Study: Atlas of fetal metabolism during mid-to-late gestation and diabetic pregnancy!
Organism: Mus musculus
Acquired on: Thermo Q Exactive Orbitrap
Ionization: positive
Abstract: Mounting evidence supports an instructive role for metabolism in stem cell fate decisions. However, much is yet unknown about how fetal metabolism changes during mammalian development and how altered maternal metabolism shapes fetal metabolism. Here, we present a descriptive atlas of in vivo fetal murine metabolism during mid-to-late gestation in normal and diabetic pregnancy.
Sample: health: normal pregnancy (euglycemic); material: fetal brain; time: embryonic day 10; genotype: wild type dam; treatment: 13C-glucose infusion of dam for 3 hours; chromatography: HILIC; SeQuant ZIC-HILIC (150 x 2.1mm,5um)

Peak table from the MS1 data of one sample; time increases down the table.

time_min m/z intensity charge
18.65 250.8908 1.6e6 1
18.65 78.9561 1.2e6 -
18.65 312.8908 8.5e5 1
18.65 228.9090 4.5e5 -
18.71 184.9194 3.4e6 1
18.71 122.9453 5.4e5 -
18.71 290.9089 3.6e5 -
18.76 144.9270 1.2e7 1
18.76 94.9298 1.2e6 -
18.76 306.8569 3.7e5 -
18.76 350.8465 3.1e5 -
18.82 78.9561 2.0e6 -
18.82 266.8646 1.2e6 1
18.82 328.8646 5.9e5 1
18.88 160.9008 1.1e7 1
18.88 200.8932 2.8e6 1
18.88 282.8384 1.0e6 1
18.88 344.8385 5.4e5 1
18.88 244.8828 4.4e5 1
18.88 306.8828 3.8e5 1
18.94 176.8748 4.4e6 1
18.94 94.9298 2.5e6 -
18.94 250.0500 1.4e6 1
18.94 216.8671 1.2e6 1
18.94 260.8567 7.0e5 1
18.94 138.9190 6.2e5 -
18.94 298.8123 4.6e5 -
18.94 322.8567 4.0e5 1
18.94 96.9279 4.0e5 -
19.05 78.9561 2.0e6 -
22.79 212.0943 1.1e7 1
22.90 313.1421 6.4e5 1
22.90 276.1948 4.8e5 1
22.96 228.1951 7.2e5 1
22.96 338.3403 2.9e5 1
23.12 202.1795 5.6e5 1
23.18 274.2728 2.9e5 1
27.88 118.0861 5.5e5 -
